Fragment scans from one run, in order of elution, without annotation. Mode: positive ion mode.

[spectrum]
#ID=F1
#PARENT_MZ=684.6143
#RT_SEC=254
86.0929 ... 193
102.0554 ... 117
130.0473 ... 191
141.0991 ... 148
147.0734 ... 371
173.0901 ... 377
185.0823 ... 114
199.0679 ... 206
201.0864 ... 396
213.1577 ... 139
216.0976 ... 202
217.0801 ... 413
234.1069 ... 1000
235.1126 ... 169
256.1281 ... 166
270.1463 ... 111
284.1526 ... 170
314.2032 ... 124
357.1423 ... 164
363.6927 ... 114
371.1896 ... 127
387.7018 ... 121
395.2385 ... 129
414.2367 ... 158
430.2266 ... 146
458.2450 ... 126
484.7563 ... 193
508.7591 ... 135
510.1118 ... 109
544.2938 ... 197
558.3001 ... 139
583.3391 ... 133
618.3387 ... 109
620.8474 ... 109
656.3465 ... 109
666.3664 ... 154

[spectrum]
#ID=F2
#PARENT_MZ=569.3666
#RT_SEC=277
84.0503 ... 62
86.0940 ... 97
100.0784 ... 61
129.1013 ... 103
131.1148 ... 63
143.0777 ... 65
164.1098 ... 66
197.1270 ... 61
201.1241 ... 322
228.1677 ... 73
229.1161 ... 335
229.1542 ... 1000
230.1546 ... 201
242.1519 ... 245
243.1499 ... 61
269.1830 ... 82
299.2500 ... 66
309.2265 ... 101
328.2253 ... 164
341.2553 ... 84
342.2048 ... 217
399.7596 ... 63
410.2773 ... 61
440.3261 ... 143
441.3247 ... 124
456.3161 ... 65
467.7792 ... 66
470.2514 ... 88
476.1268 ... 61
490.9447 ... 67
533.3625 ... 64
541.3806 ... 62
550.3694 ... 87
555.3918 ... 164
556.3862 ... 131
566.3375 ... 71

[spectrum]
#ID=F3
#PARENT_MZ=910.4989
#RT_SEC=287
132.9852 ... 130
169.1326 ... 1000
173.9058 ... 108
174.0920 ... 143
191.1127 ... 128
192.9584 ... 126
194.0783 ... 130
197.1261 ... 222
203.1037 ... 120
221.0126 ... 122
229.1530 ... 708
230.1578 ... 193
234.1067 ... 159
302.1560 ... 131
334.0514 ... 108
337.2487 ... 110
348.0522 ... 131
373.1499 ... 284
387.2315 ... 116
425.2755 ... 395
430.0909 ... 112
458.2403 ... 248
459.2413 ... 151
485.4498 ... 112
486.2345 ... 725
487.2410 ... 282
487.9890 ... 143
489.2457 ... 122
517.7680 ... 147
583.2919 ... 174
603.9253 ... 126
643.8403 ... 128
654.3681 ... 354
682.3489 ... 704
683.3627 ... 412
699.3307 ... 126

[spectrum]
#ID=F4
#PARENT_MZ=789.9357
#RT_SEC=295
134.9988 ... 83
167.0901 ... 83
183.1491 ... 95
200.1317 ... 101
211.1687 ... 89
217.1309 ... 84
220.0122 ... 99
229.1531 ... 1000
230.1608 ... 314
243.1097 ... 105
280.7758 ... 99
285.6903 ... 89
318.1432 ... 96
344.9258 ... 114
345.1554 ... 107
373.1546 ... 153
374.1543 ... 87
411.1541 ... 93
455.2424 ... 108
458.1601 ... 84
458.2421 ... 300
486.2369 ... 348
519.9238 ... 92
537.2631 ... 129
555.2846 ... 132
556.7986 ... 89
619.3130 ... 84
650.3511 ... 116
650.4553 ... 102
651.3479 ... 95
658.7964 ... 111
668.3571 ... 111
682.3557 ... 149
686.3604 ... 104
753.3983 ... 96
787.0962 ... 84

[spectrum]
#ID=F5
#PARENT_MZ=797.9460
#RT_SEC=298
86.0940 ... 62
169.1343 ... 53
170.1411 ... 32
201.1227 ... 51
229.1543 ... 1000
230.1579 ... 148
231.1564 ... 36
311.1720 ... 32
316.1259 ... 39
345.1591 ... 47
367.2364 ... 32
373.1508 ... 102
436.1934 ... 35
454.2241 ... 39
458.2346 ... 90
459.2407 ... 44
486.2353 ... 117
487.2383 ... 39
488.2394 ... 38
508.2121 ... 34
538.2614 ... 34
555.2604 ... 47
583.2814 ... 38
650.3430 ... 50
651.3420 ... 34
654.3663 ... 46
668.3640 ... 64
669.3539 ... 33
682.3525 ... 125
683.3605 ... 35
722.4548 ... 30

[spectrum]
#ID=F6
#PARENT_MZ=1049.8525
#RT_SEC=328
110.0665 ... 56
187.1461 ... 73
196.0553 ... 68
204.0825 ... 56
232.2189 ... 63
238.9648 ... 47
240.2387 ... 47
244.1025 ... 52
248.1097 ... 61
274.1699 ... 68
288.7898 ... 72
300.3082 ... 80
304.2469 ... 48
343.3032 ... 49
357.7202 ... 55
365.2771 ... 964
365.3543 ... 52
366.1343 ... 57
366.2787 ... 266
367.2833 ... 72
569.8390 ... 70
610.0476 ... 49
638.7112 ... 59
672.2061 ... 56
704.5688 ... 47
707.3393 ... 61
707.5639 ... 1000
708.5684 ... 421
709.5696 ... 122
712.5829 ... 53
724.5510 ... 117
761.5029 ... 48
767.4994 ... 62
783.0858 ... 56
787.2745 ... 58
833.0438 ... 59

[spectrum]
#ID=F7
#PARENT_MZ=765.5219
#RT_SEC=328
106.0474 ... 58
126.0516 ... 85
147.1172 ... 47
184.0737 ... 102
203.1776 ... 47
221.1458 ... 58
240.2321 ... 55
262.2126 ... 76
263.1090 ... 53
277.1535 ... 48
290.1595 ... 41
302.8615 ... 49
307.2695 ... 41
307.3755 ... 64
311.2211 ... 56
321.3566 ... 43
324.2459 ... 42
332.0563 ... 47
337.9614 ... 58
365.2763 ... 1000
366.2771 ... 174
367.2885 ... 41
368.4317 ... 48
377.2715 ... 47
381.2511 ... 41
382.2454 ... 49
407.1825 ... 41
411.1552 ... 53
423.2383 ... 54
433.1846 ... 42
484.3128 ... 44
707.5728 ... 62
708.5634 ... 76
709.5845 ... 50
723.5209 ... 49
756.2787 ... 49

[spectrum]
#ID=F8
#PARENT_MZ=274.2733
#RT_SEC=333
81.0627 ... 116
88.0721 ... 82
98.9815 ... 146
102.0894 ... 267
106.0820 ... 73
145.0507 ... 285
148.0733 ... 109
176.0619 ... 116
202.1075 ... 125
213.1835 ... 132
213.2387 ... 141
213.2590 ... 52
230.2459 ... 196
255.2457 ... 61
256.2593 ... 241
257.1452 ... 84
274.2729 ... 1000

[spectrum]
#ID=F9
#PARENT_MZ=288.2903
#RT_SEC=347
59.0421 ... 62
82.0711 ... 72
88.0756 ... 237
95.0831 ... 71
100.1003 ... 52
105.0019 ... 48
106.0848 ... 667
118.0630 ... 45
120.0804 ... 43
123.1164 ... 69
126.9462 ... 28
145.0414 ... 44
158.0050 ... 35
201.0101 ... 80
203.2229 ... 44
208.9617 ... 51
221.9980 ... 42
226.2507 ... 37
227.2565 ... 42
241.2319 ... 42
244.2640 ... 53
258.1477 ... 42
270.2774 ... 101
271.2843 ... 43
288.2903 ... 1000

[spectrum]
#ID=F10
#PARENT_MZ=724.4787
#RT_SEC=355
109.1008 ... 132
120.0737 ... 144
126.0517 ... 95
151.0051 ... 148
187.0670 ... 97
215.1389 ... 105
217.1347 ... 99
234.8676 ... 101
246.0128 ... 150
250.1268 ... 130
267.1579 ... 123
274.1169 ... 113
283.9353 ... 111
293.2147 ... 113
310.2816 ... 148
310.3446 ... 101
331.1003 ... 119
361.2815 ... 130
363.1580 ... 105
400.1170 ... 140
402.9012 ... 97
403.0090 ... 119
404.2030 ... 121
412.2114 ... 97
419.2435 ... 119
429.2872 ... 105
436.3217 ... 121
437.1916 ... 1000
438.1999 ... 322
438.2410 ... 111
454.2024 ... 115
466.2237 ... 105
493.2549 ... 101
494.3150 ... 123
532.8204 ... 125
649.0964 ... 97

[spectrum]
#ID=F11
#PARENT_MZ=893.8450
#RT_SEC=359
84.0812 ... 126
136.0770 ... 105
229.1528 ... 1000
250.1457 ... 83
260.9398 ... 136
296.2656 ... 111
330.1821 ... 81
342.2428 ... 113
344.2499 ... 96
388.9470 ... 89
453.1904 ... 79
474.2499 ... 128
495.8630 ... 89
500.2905 ... 96
523.2825 ... 96
576.2527 ... 102
585.3224 ... 213
599.3854 ... 89
600.3640 ... 94
646.2733 ... 98
652.8392 ... 83
705.6580 ... 98
713.0967 ... 89
727.9570 ... 89
741.0104 ... 90
741.7736 ... 96
754.4637 ... 141
785.4004 ... 85
786.9499 ... 107
792.4131 ... 85
802.7484 ... 87
857.5353 ... 87
868.4824 ... 104
868.5273 ... 85
873.0576 ... 87
891.7490 ... 85

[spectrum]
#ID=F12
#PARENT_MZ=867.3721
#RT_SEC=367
393.3081 ... 33
453.1677 ... 1000
454.1710 ... 253
455.1653 ... 102
456.1712 ... 34

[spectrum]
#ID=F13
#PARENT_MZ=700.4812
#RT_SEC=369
79.0512 ... 82
86.0947 ... 108
119.0869 ... 62
120.0847 ... 61
130.8687 ... 54
152.0623 ... 60
169.1339 ... 59
184.0708 ... 292
184.1315 ... 81
219.1519 ... 58
225.1038 ... 67
245.0070 ... 56
262.2326 ... 65
268.2630 ... 779
268.3258 ... 89
269.2657 ... 211
283.1188 ... 78
285.8043 ... 56
286.2746 ... 1000
286.3094 ... 120
287.1097 ... 67
287.2758 ... 241
288.2834 ... 162
289.2830 ... 64
376.7193 ... 69
383.1591 ... 72
393.3191 ... 54
437.1857 ... 148
438.1945 ... 119
453.1612 ... 67
526.3022 ... 67
537.3153 ... 69
572.1805 ... 54
599.2545 ... 78
606.1912 ... 59
659.3267 ... 66

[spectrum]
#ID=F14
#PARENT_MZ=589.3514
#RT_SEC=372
108.0321 ... 55
119.0825 ... 43
120.9552 ... 360
121.9540 ... 80
122.9465 ... 61
135.0818 ... 53
138.9608 ... 39
154.9258 ... 49
165.1530 ... 40
178.0778 ... 60
178.1229 ... 96
183.0299 ... 35
191.9601 ... 37
236.1643 ... 55
285.1861 ... 53
286.1856 ... 70
287.1805 ... 36
288.8402 ... 61
289.1448 ... 1000
289.2188 ... 39
289.7667 ... 69
291.1415 ... 49
301.2238 ... 36
302.2701 ... 46
303.9520 ... 83
305.0794 ... 50
305.1072 ... 48
307.1314 ... 40
307.1662 ... 42
318.2281 ... 62
323.1263 ... 71
341.1248 ... 116
342.1388 ... 59
359.1526 ... 71
365.1611 ... 37
405.3031 ... 91

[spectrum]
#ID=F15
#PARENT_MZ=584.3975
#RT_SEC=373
120.0825 ... 232
136.9156 ... 88
167.0874 ... 138
167.1543 ... 66
168.0782 ... 94
172.0992 ... 88
208.9616 ... 76
223.0358 ... 106
226.1788 ... 76
230.1122 ... 126
245.1470 ... 58
284.1896 ... 1000
285.1970 ... 62
285.9287 ... 66
286.1843 ... 104
298.0094 ... 52
301.2165 ... 220
313.1176 ... 74
323.1192 ... 78
341.1335 ... 80
359.1449 ... 76
360.3001 ... 80
415.2079 ... 86
437.2028 ... 82
582.3152 ... 86

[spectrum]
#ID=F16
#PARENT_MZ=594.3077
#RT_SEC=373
99.9810 ... 55
113.8992 ... 68
120.9598 ... 92
122.9537 ... 173
127.0738 ... 67
142.9331 ... 79
161.1287 ... 60
177.1082 ... 62
178.1194 ... 294
182.0899 ... 65
189.7768 ... 64
216.1196 ... 61
289.1433 ... 82
289.1918 ... 66
290.1481 ... 114
291.1456 ... 133
292.7216 ... 49
307.1594 ... 57
310.2224 ... 51
311.1258 ... 1000
311.1684 ... 67
312.1329 ... 170
313.1195 ... 46
327.0934 ... 58
329.1244 ... 45
332.1577 ... 77
337.2695 ... 55
337.3185 ... 67
338.1112 ... 71
338.2720 ... 57
352.1586 ... 80
353.1516 ... 47
416.2292 ... 49
437.1862 ... 59
443.0663 ... 65
591.3732 ... 54

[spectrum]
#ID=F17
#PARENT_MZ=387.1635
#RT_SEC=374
48.9862 ... 78
70.8818 ... 76
89.9572 ... 146
102.0228 ... 102
122.0533 ... 114
136.9208 ... 1000
138.9171 ... 161
151.0712 ... 116
154.9301 ... 905
171.9584 ... 127
172.9398 ... 421
175.1113 ... 125
185.0959 ... 99
190.9497 ... 355
195.9634 ... 97
208.9559 ... 97
210.8885 ... 85
216.8099 ... 108
226.1580 ... 99
228.8956 ... 76
241.1423 ... 131
243.7423 ... 125
261.1772 ... 85
279.1792 ... 93
305.1074 ... 173
310.1945 ... 123
310.8390 ... 80
323.1148 ... 142
324.1244 ... 144
341.1306 ... 190
341.1740 ... 78
342.1282 ... 83
343.1412 ... 87
344.8740 ... 83
359.1449 ... 156
361.1346 ... 131

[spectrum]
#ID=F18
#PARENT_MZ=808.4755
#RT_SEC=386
86.0947 ... 62
101.0732 ... 60
104.1055 ... 108
110.0727 ... 54
120.9664 ... 63
136.0716 ... 54
146.9815 ... 180
164.9922 ... 57
184.0724 ... 202
186.1196 ... 67
199.0981 ... 54
215.1476 ... 55
285.1931 ... 64
313.0227 ... 56
324.8869 ... 57
337.2744 ... 114
353.2712 ... 58
359.2547 ... 101
378.7477 ... 58
380.1185 ... 60
394.2620 ... 58
437.1943 ... 83
456.2642 ... 58
472.2872 ... 58
483.2489 ... 508
484.2563 ... 90
520.3225 ... 61
521.3414 ... 107
521.4114 ... 61
542.3201 ... 1000
543.3265 ... 508
543.3945 ... 107
544.2714 ... 57
544.3234 ... 120
545.2635 ... 101
545.3099 ... 60

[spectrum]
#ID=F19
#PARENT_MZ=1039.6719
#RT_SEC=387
104.1075 ... 119
146.9846 ... 106
147.1509 ... 101
184.0711 ... 673
185.0772 ... 95
187.1270 ... 86
196.0747 ... 97
215.1096 ... 97
220.0474 ... 88
283.1356 ... 124
313.2302 ... 88
326.1565 ... 128
359.1803 ... 84
395.2493 ... 99
422.8170 ... 119
423.1809 ... 97
438.2925 ... 95
457.2030 ... 84
483.2472 ... 196
520.3404 ... 1000
520.4224 ... 86
521.3478 ... 192
521.4158 ... 101
542.3233 ... 214
543.3206 ... 93
544.3494 ... 90
545.3192 ... 86
567.2887 ... 80
570.3500 ... 99
609.3455 ... 86
701.3721 ... 119
846.4133 ... 84
870.5079 ... 95
934.4980 ... 84
935.2031 ... 102
1039.6715 ... 247

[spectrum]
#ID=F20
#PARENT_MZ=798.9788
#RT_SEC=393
86.0926 ... 105
104.1062 ... 492
105.8507 ... 77
129.1006 ... 98
184.0748 ... 109
187.1075 ... 109
217.1226 ... 110
244.1111 ... 77
287.1293 ... 109
383.2010 ... 77
434.3509 ... 94
437.1893 ... 79
460.7622 ... 116
482.5100 ... 81
483.2417 ... 192
498.3620 ... 79
503.3446 ... 112
512.1013 ... 79
518.2103 ... 79
520.3369 ... 230
522.2546 ... 87
523.2500 ... 83
535.3487 ... 92
539.3368 ... 83
539.8124 ... 140
542.3192 ... 1000
542.4045 ... 123
543.3209 ... 296
544.3167 ... 87
558.3037 ... 156
597.2597 ... 83
627.2119 ... 112
650.3925 ... 94
653.1431 ... 92
661.6138 ... 83
796.5695 ... 79

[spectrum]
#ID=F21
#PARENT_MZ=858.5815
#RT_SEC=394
104.1053 ... 280
120.0780 ... 122
131.0665 ... 99
146.9844 ... 86
147.0085 ... 108
184.0759 ... 139
193.0052 ... 120
305.1173 ... 99
324.0378 ... 91
379.7964 ... 112
401.2071 ... 99
434.2354 ... 131
449.2633 ... 84
483.2484 ... 219
484.2521 ... 169
485.2567 ... 101
502.2621 ... 86
508.2406 ... 106
514.2950 ... 86
520.3493 ... 156
522.2734 ... 84
528.6620 ... 105
530.3179 ... 141
539.5082 ... 84
542.3181 ... 1000
542.4164 ... 91
543.3194 ... 367
544.3370 ... 124
560.3729 ... 95
603.2508 ... 103
678.3987 ... 97
700.1768 ... 91
729.1857 ... 99
794.5520 ... 87
812.1135 ... 89
836.4713 ... 112

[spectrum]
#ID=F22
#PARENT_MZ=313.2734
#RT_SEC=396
88.0778 ... 367
105.0711 ... 221
106.0846 ... 247
114.0880 ... 240
118.9177 ... 210
121.1019 ... 277
124.0865 ... 240
124.1219 ... 154
128.0640 ... 221
134.9964 ... 198
144.0900 ... 169
145.0485 ... 198
145.0940 ... 202
167.0874 ... 169
184.0695 ... 180
209.0593 ... 169
214.9610 ... 169
218.2083 ... 135
232.9251 ... 139
236.2346 ... 94
254.2814 ... 206
264.7106 ... 183
268.2672 ... 225
269.2710 ... 135
270.2733 ... 169
272.2912 ... 165
274.1204 ... 86
275.2010 ... 131
296.1975 ... 135
296.2953 ... 146
298.3080 ... 1000
308.3031 ... 116
311.1544 ... 120
311.3437 ... 259

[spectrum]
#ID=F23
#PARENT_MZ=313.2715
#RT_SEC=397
88.0721 ... 177
102.0869 ... 162
106.0834 ... 396
108.0754 ... 223
115.0924 ... 193
118.0866 ... 211
125.0138 ... 215
129.0691 ... 193
136.9271 ... 128
147.1146 ... 211
149.9881 ... 185
156.0295 ... 238
165.1324 ... 109
198.9632 ... 245
213.1256 ... 170
215.0861 ... 219
231.1414 ... 158
234.9772 ... 140
254.2821 ... 268
254.9664 ... 170
268.2642 ... 181
269.2740 ... 170
272.2880 ... 151
294.2129 ... 170
295.8005 ... 109
296.2977 ... 245
297.2930 ... 147
298.3069 ... 1000
298.3446 ... 215
299.9071 ... 117

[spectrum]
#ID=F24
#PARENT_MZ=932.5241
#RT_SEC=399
104.1068 ... 115
120.0781 ... 55
146.9797 ... 140
183.1429 ... 57
211.1449 ... 51
213.0793 ... 55
226.1190 ... 53
282.1997 ... 58
344.4199 ... 51
352.2853 ... 51
359.1786 ... 75
362.8855 ... 76
373.1546 ... 111
396.2259 ... 60
407.2664 ... 63
430.3136 ... 55
458.2305 ... 68
459.2453 ... 330
459.3518 ... 50
460.2477 ... 59
475.2165 ... 56
488.7007 ... 70
496.3309 ... 82
498.2566 ... 50
518.3214 ... 1000
519.3257 ... 366
520.3273 ... 150
522.2739 ... 53
535.0577 ... 53
542.3253 ... 65
578.2686 ... 72
611.4177 ... 51
677.3661 ... 61
894.5121 ... 67
912.4971 ... 56
928.9457 ... 65

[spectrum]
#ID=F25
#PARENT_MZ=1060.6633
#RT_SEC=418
86.1020 ... 82
104.1052 ... 147
140.0690 ... 56
249.0402 ... 81
274.0938 ... 64
336.8802 ... 71
353.1064 ... 61
379.7267 ... 72
460.2680 ... 100
482.3711 ... 64
485.2638 ... 124
486.2935 ... 64
505.3677 ... 76
507.2598 ... 74
511.3646 ... 58
522.3658 ... 104
532.3310 ... 78
539.3147 ... 142
540.2197 ... 62
540.3314 ... 76
541.3145 ... 69
542.3304 ... 67
544.2607 ... 94
544.3367 ... 1000
545.2537 ... 86
545.3472 ... 507
565.3061 ... 62
570.3699 ... 79
595.3529 ... 61
623.3159 ... 60
752.2432 ... 57
784.5930 ... 68
879.0085 ... 68
923.0233 ... 65
962.6902 ... 94
1016.4509 ... 79

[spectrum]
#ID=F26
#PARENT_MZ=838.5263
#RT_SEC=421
104.1057 ... 191
229.1334 ... 65
233.0225 ... 62
281.1458 ... 57
310.3138 ... 69
324.1209 ... 63
327.2851 ... 99
339.1700 ... 62
353.1408 ... 71
357.1642 ... 69
379.3286 ... 74
430.3225 ... 71
484.9120 ... 96
485.2637 ... 151
486.2671 ... 162
486.3269 ... 60
487.2783 ... 57
493.0837 ... 56
508.2731 ... 103
520.2369 ... 65
544.3375 ... 1000
545.3389 ... 208
546.3264 ... 89
547.3306 ... 71
556.3862 ... 71
569.1562 ... 65
577.6004 ... 76
579.5178 ... 49
617.4548 ... 82
618.9869 ... 73
631.3679 ... 52
651.5359 ... 54
655.5590 ... 139
734.1126 ... 59
761.3279 ... 65
836.5192 ... 60

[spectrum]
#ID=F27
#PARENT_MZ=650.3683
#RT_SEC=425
109.0760 ... 65
120.9562 ... 72
122.9641 ... 62
132.0973 ... 58
133.0907 ... 69
142.9372 ... 64
144.9312 ... 87
195.0850 ... 62
210.1097 ... 55
237.9027 ... 58
249.1597 ... 56
264.7721 ... 66
274.8779 ... 53
277.1004 ... 70
279.1492 ... 64
306.8563 ... 53
317.1806 ... 67
317.2076 ... 90
319.1909 ... 56
321.2388 ... 58
333.1510 ... 57
339.1570 ... 1000
339.2076 ... 64
340.1208 ... 61
340.1628 ... 265
341.1591 ... 53
341.2950 ... 64
342.1608 ... 93
348.9615 ... 74
357.1659 ... 148
358.2654 ... 56
380.1920 ... 67
421.2406 ... 66
471.1035 ... 59
505.2341 ... 62
592.1420 ... 61

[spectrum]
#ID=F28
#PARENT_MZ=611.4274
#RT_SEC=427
45.0342 ... 55
87.0398 ... 54
111.1138 ... 43
123.1117 ... 35
125.1339 ... 44
132.1498 ... 39
133.0815 ... 41
134.0672 ... 50
142.9398 ... 45
197.9384 ... 54
201.0804 ... 35
262.2261 ... 39
264.2629 ... 46
269.3329 ... 51
277.2129 ... 36
279.7572 ... 35
281.2421 ... 40
284.2906 ... 59
293.1672 ... 58
296.0880 ... 37
314.3088 ... 41
315.1631 ... 54
315.1963 ... 44
317.2077 ... 1000
318.2130 ... 307
320.2470 ... 35
321.2394 ... 122
322.2871 ... 35
339.1539 ... 48
352.2821 ... 46
423.1971 ... 40
427.4155 ... 35
495.1510 ... 46
531.4038 ... 33
548.2288 ... 39
551.2630 ... 39

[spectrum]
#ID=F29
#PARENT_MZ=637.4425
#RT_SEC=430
142.9335 ... 34
291.1895 ... 32
316.1604 ... 40
317.0341 ... 30
317.2073 ... 1000
318.2113 ... 200
320.2558 ... 39
325.2151 ... 84
339.1602 ... 46
341.2071 ... 84
343.2249 ... 211
344.2279 ... 44
344.2552 ... 41
345.2134 ... 32
464.3157 ... 33
598.2037 ... 33

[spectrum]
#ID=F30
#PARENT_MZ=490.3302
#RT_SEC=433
82.0629 ... 168
84.0795 ... 197
91.0502 ... 166
95.0850 ... 184
119.0804 ... 174
121.0998 ... 168
123.1119 ... 132
135.1119 ... 153
155.0082 ... 121
167.0669 ... 145
186.0952 ... 142
202.1107 ... 116
208.2040 ... 129
210.9664 ... 187
211.0329 ... 118
228.9870 ... 153
234.2222 ... 118
239.2322 ... 121
248.1285 ... 163
257.9560 ... 116
259.7182 ... 116
270.2800 ... 132
276.2705 ... 134
316.2243 ... 124
318.3137 ... 1000
318.3705 ... 147
319.3129 ... 163
322.2266 ... 121
333.1475 ... 121
336.3280 ... 366
337.3297 ... 218
347.2148 ... 155
362.2763 ... 129
378.0826 ... 116
472.3434 ... 163
490.3365 ... 174

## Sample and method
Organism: Homo sapiens
Mass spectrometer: maXis
Clinical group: non-cystic fibrosis
Material: sputum
Method: maXis
Time: day -80
Dataset: Rapid Response non-CF1
Keywords: sputum
